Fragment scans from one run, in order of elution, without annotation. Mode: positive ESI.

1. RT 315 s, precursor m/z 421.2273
[100.9598]=203
[130.9767]=929
[146.9565]=381
[148.9876]=566
[167.0028]=135
[172.9296]=140
[203.0295]=145
[221.0400]=310
[228.9669]=193
[321.1354]=679
[373.9620]=113
[393.9670]=110
[421.2258]=999

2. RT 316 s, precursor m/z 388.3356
[88.0445]=50
[114.0640]=55
[132.0768]=794
[133.0783]=51
[150.0889]=89
[184.9707]=39
[225.0268]=152
[283.2498]=999
[284.2557]=246
[388.3362]=168

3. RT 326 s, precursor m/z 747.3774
[194.9848]=192
[195.0651]=36
[211.0634]=49
[489.2794]=27
[583.2425]=24
[691.3099]=27
[730.3696]=27
[745.4457]=26
[745.4971]=77
[747.3762]=999

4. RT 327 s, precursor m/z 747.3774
[194.9847]=188
[195.0645]=23
[489.2831]=26
[518.2859]=20
[534.2806]=21
[551.5064]=46
[573.5024]=21
[691.3057]=20
[730.3682]=29
[731.3845]=21
[745.4920]=32
[747.3766]=999

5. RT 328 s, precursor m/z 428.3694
[95.0567]=57
[111.0890]=33
[247.2300]=29
[309.2690]=999
[310.2719]=234
[311.2741]=46
[312.2804]=31
[324.3178]=158
[428.3700]=114

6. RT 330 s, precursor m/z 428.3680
[95.0561]=50
[97.0730]=47
[99.0172]=41
[149.1127]=43
[166.9997]=72
[171.0413]=41
[215.1197]=42
[247.2302]=44
[309.2689]=999
[310.2704]=258
[311.2818]=167
[324.3159]=190
[325.3181]=85
[428.3668]=106

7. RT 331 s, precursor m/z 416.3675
[85.0719]=12
[102.0623]=10
[109.0725]=15
[119.0597]=11
[154.9174]=11
[190.9397]=15
[192.9388]=11
[228.9579]=11
[283.2510]=330
[284.2545]=61
[285.2585]=14
[297.2676]=999
[298.2696]=218
[299.2738]=34
[416.3698]=88

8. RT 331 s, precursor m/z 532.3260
[102.0629]=130
[142.0584]=24
[229.1384]=30
[311.2838]=999
[312.2878]=208
[408.3388]=96
[409.3448]=27
[529.3458]=23
[532.3240]=148

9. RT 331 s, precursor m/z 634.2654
[71.0510]=16
[142.9152]=57
[204.0118]=188
[206.0098]=19
[311.2845]=999
[312.2868]=338
[313.2928]=31
[331.2013]=16
[368.3443]=255
[369.3473]=41
[467.1980]=20
[485.2024]=15
[510.2784]=332
[511.2857]=80
[512.2897]=19
[541.2347]=40
[634.2672]=326

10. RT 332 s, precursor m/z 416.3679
[85.0689]=15
[130.9785]=17
[154.9189]=16
[210.9509]=12
[228.9609]=16
[246.9731]=21
[283.2509]=603
[284.2562]=133
[285.2557]=24
[297.2670]=999
[298.2706]=240
[299.2707]=20
[303.0013]=20
[416.3652]=92

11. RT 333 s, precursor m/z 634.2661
[142.9147]=84
[204.0134]=161
[311.2835]=999
[312.2838]=124
[331.2091]=51
[368.3499]=168
[369.3436]=48
[467.1956]=62
[510.2811]=361
[511.2818]=84
[541.2291]=58
[634.2656]=263

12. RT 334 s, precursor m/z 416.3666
[136.9061]=47
[190.9405]=24
[228.9657]=75
[283.2514]=999
[284.2566]=227
[297.2663]=388
[298.2718]=88
[354.3304]=24
[416.3652]=66

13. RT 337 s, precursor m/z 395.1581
[395.1576]=999

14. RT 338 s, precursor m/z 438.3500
[95.0546]=16
[102.0644]=17
[114.0646]=29
[132.0766]=343
[133.0814]=56
[283.2509]=20
[340.3115]=22
[395.1575]=999
[396.1594]=178
[397.1563]=71
[398.2371]=18
[413.1700]=41
[438.3494]=785

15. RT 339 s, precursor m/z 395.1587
[251.0831]=14
[395.1585]=999

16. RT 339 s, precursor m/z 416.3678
[70.0319]=24
[88.0450]=40
[114.0641]=100
[119.0562]=10
[132.0770]=812
[133.0794]=86
[150.0906]=65
[151.0934]=11
[246.9749]=12
[283.2527]=27
[297.2717]=12
[311.2840]=999
[312.2870]=265
[313.2896]=32
[416.3669]=236

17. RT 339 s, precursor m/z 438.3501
[70.0333]=13
[84.0510]=16
[114.0662]=18
[123.0930]=13
[132.0771]=619
[133.0787]=27
[395.1589]=547
[396.1614]=168
[397.1654]=48
[398.2381]=20
[413.1678]=32
[438.3498]=999

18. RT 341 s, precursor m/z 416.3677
[70.0327]=22
[88.0451]=32
[95.0549]=18
[114.0637]=122
[132.0773]=710
[133.0800]=73
[136.9059]=14
[150.0891]=94
[172.9334]=11
[210.9479]=12
[283.2503]=18
[297.2708]=13
[311.2845]=999
[312.2874]=235
[313.2895]=37
[416.3675]=245

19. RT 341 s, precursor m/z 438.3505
[88.0444]=31
[114.0658]=27
[132.0770]=881
[133.0798]=25
[395.1583]=703
[396.1614]=124
[397.1551]=56
[398.2394]=19
[413.1650]=31
[438.3499]=999

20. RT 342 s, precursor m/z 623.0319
[287.9370]=40
[289.9302]=58
[331.9434]=120
[351.9531]=75
[353.9471]=46
[373.9559]=49
[393.9630]=209
[413.9705]=143
[415.9659]=124
[455.9829]=160
[457.9791]=63
[475.9907]=206
[477.9857]=375
[540.0040]=999
[541.0059]=94
[558.0139]=284
[620.4437]=50
[623.0323]=940

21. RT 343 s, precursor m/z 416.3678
[70.0313]=13
[85.0712]=15
[88.0446]=50
[95.0560]=23
[97.0715]=13
[109.0723]=10
[114.0641]=103
[119.0601]=13
[132.0771]=878
[133.0807]=74
[150.0900]=77
[151.0903]=13
[190.9440]=12
[228.9642]=13
[246.9733]=18
[297.2655]=11
[311.2838]=999
[312.2863]=233
[313.2905]=19
[416.3656]=206

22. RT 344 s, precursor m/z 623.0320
[125.9655]=44
[289.9315]=73
[331.9438]=94
[351.9518]=86
[353.9468]=42
[393.9632]=203
[413.9716]=127
[415.9669]=128
[455.9823]=203
[457.9772]=65
[475.9888]=211
[477.9860]=356
[540.0037]=999
[541.0040]=88
[558.0153]=308
[623.0314]=964

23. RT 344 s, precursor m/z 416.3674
[70.0316]=17
[88.0453]=54
[95.0560]=20
[114.0633]=124
[132.0769]=789
[133.0798]=82
[136.9078]=23
[150.0921]=45
[154.9208]=19
[228.9638]=24
[246.9733]=28
[251.0284]=28
[297.2638]=19
[311.2847]=999
[312.2855]=326
[313.2850]=21
[416.3664]=209

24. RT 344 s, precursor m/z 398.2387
[283.2540]=49
[311.2892]=31
[340.3521]=39
[396.2224]=50
[398.2373]=999

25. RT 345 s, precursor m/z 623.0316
[289.9316]=67
[331.9440]=124
[351.9501]=82
[353.9476]=48
[393.9638]=195
[413.9704]=131
[415.9669]=149
[455.9820]=185
[457.9790]=57
[475.9898]=217
[477.9849]=340
[540.0034]=942
[541.0067]=102
[558.0136]=299
[623.0312]=999

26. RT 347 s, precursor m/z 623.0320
[269.9219]=40
[289.9311]=59
[290.9167]=40
[331.9446]=95
[351.9511]=70
[393.9631]=198
[413.9711]=121
[415.9665]=89
[455.9816]=173
[457.9762]=53
[475.9891]=200
[477.9852]=310
[540.0041]=999
[541.0050]=76
[558.0153]=282
[623.0311]=931

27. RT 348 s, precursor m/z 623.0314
[287.9352]=39
[289.9316]=62
[331.9429]=118
[333.9401]=41
[351.9504]=86
[393.9637]=220
[413.9701]=140
[415.9658]=154
[455.9824]=186
[457.9777]=66
[475.9900]=234
[477.9850]=384
[478.9838]=41
[540.0032]=999
[541.0071]=92
[558.0157]=311
[623.0317]=972

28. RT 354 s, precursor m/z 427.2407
[132.0749]=27
[146.0942]=40
[167.0827]=67
[171.0431]=46
[188.9963]=34
[301.1259]=33
[311.2845]=999
[312.2895]=204
[315.1113]=91
[427.2395]=253

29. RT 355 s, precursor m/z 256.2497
[70.0306]=12
[74.0272]=19
[88.0453]=80
[95.0565]=18
[97.0726]=17
[100.0452]=14
[102.0628]=126
[116.0795]=46
[130.0982]=30
[144.1163]=17
[158.1328]=21
[172.1512]=15
[181.0536]=11
[214.2011]=12
[256.2491]=999

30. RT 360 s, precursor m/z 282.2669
[67.0203]=177
[69.0362]=644
[79.0224]=390
[81.0378]=497
[83.0545]=999
[86.0291]=303
[91.0242]=151
[93.0405]=769
[95.0566]=811
[96.0565]=116
[97.0358]=452
[97.0716]=975
[98.0741]=118
[100.0467]=553
[107.0565]=706
[109.0741]=438
[111.0532]=442
[111.0887]=423
[114.0651]=645
[114.0992]=138
[121.0750]=826
[125.0702]=414
[128.0815]=244
[135.0923]=718
[136.0954]=143
[139.0893]=194
[142.0989]=215
[149.1091]=490
[153.1043]=160
[156.1162]=207
[163.1264]=242
[167.1225]=116
[240.2538]=330
[247.2261]=369
[265.2363]=219
[282.2645]=489

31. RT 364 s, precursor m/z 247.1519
[70.0324]=75
[83.0293]=53
[103.0262]=65
[107.0307]=82
[120.0537]=170
[124.0612]=999
[148.0634]=283
[154.0511]=227
[165.0915]=88
[189.0975]=53

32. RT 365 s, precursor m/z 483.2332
[142.9147]=686
[144.9113]=48
[160.9307]=57
[481.2654]=62
[483.2322]=999

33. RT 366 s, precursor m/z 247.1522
[98.0320]=97
[107.0320]=137
[120.0546]=306
[124.0611]=999
[148.0640]=189
[154.0499]=208
[189.0954]=60

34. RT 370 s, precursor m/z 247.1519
[120.0546]=209
[121.0582]=54
[124.0610]=999
[148.0631]=161
[149.0754]=47
[154.0497]=171
[165.0925]=80
[245.1131]=50

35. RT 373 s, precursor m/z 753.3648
[194.9882]=8
[198.9554]=13
[263.1165]=6
[475.2383]=7
[523.4670]=9
[524.4744]=8
[558.2780]=23
[559.2740]=9
[579.5328]=8
[697.2994]=5
[750.4734]=6
[751.4526]=19
[753.3649]=999

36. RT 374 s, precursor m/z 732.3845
[95.0548]=17
[120.9394]=17
[176.9727]=17
[194.9844]=999
[195.0638]=42
[195.9860]=50
[211.0623]=60
[299.2464]=32
[313.2613]=51
[401.1999]=21
[415.2154]=20
[419.2075]=70
[433.2272]=52
[504.2690]=20
[511.1949]=23
[520.3011]=123
[521.3030]=42
[535.4713]=36
[536.4728]=26
[537.3051]=37
[537.4861]=106
[538.4936]=47
[539.4929]=17
[559.4694]=31
[644.0043]=33
[658.3171]=20
[659.3173]=17
[675.3190]=92
[676.3225]=32
[677.3179]=37
[714.3752]=160
[715.3866]=73
[716.3854]=28
[729.4706]=72
[730.4764]=27
[732.3845]=929

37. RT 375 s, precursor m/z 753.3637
[194.9827]=12
[198.9555]=56
[423.1848]=12
[523.4625]=8
[542.2866]=7
[558.2732]=15
[559.2703]=11
[579.5341]=16
[580.5364]=6
[751.4543]=20
[753.3636]=999

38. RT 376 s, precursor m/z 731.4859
[95.0561]=19
[176.9708]=23
[194.9845]=999
[195.9888]=29
[299.2497]=70
[313.2622]=27
[327.2832]=11
[419.2101]=29
[420.2191]=11
[431.2149]=15
[433.2231]=47
[507.2653]=13
[520.3010]=14
[523.4687]=12
[535.4691]=38
[536.4726]=14
[537.4862]=111
[538.4875]=26
[558.4562]=13
[559.4679]=27
[560.4781]=17
[644.0046]=23
[714.3702]=16
[729.4684]=48
[731.4888]=125

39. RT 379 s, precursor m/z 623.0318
[269.9238]=53
[289.9316]=60
[331.9443]=123
[333.9403]=55
[351.9512]=81
[353.9469]=49
[373.9577]=52
[393.9630]=251
[395.9589]=42
[413.9708]=136
[415.9662]=133
[455.9831]=213
[457.9781]=59
[475.9897]=216
[477.9862]=360
[540.0040]=999
[541.0052]=85
[558.0150]=332
[623.0319]=877

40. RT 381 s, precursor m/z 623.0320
[269.9237]=47
[289.9318]=78
[291.9246]=46
[329.9510]=48
[331.9449]=105
[351.9519]=85
[391.9669]=40
[393.9637]=248
[395.9583]=47
[413.9699]=142
[415.9655]=133
[455.9821]=211
[457.9783]=57
[475.9903]=246
[477.9853]=395
[478.9839]=44
[540.0043]=999
[541.0078]=93
[558.0154]=366
[623.0311]=956

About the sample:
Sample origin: Micrococcus sp.
Instrument: impact HD
Preparation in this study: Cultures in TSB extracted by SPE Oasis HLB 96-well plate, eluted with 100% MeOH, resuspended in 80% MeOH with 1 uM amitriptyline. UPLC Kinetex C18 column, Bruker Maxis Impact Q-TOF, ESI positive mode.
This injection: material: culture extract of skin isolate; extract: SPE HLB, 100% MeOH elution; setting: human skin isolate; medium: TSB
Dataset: Human Skin Microbiome Isolates
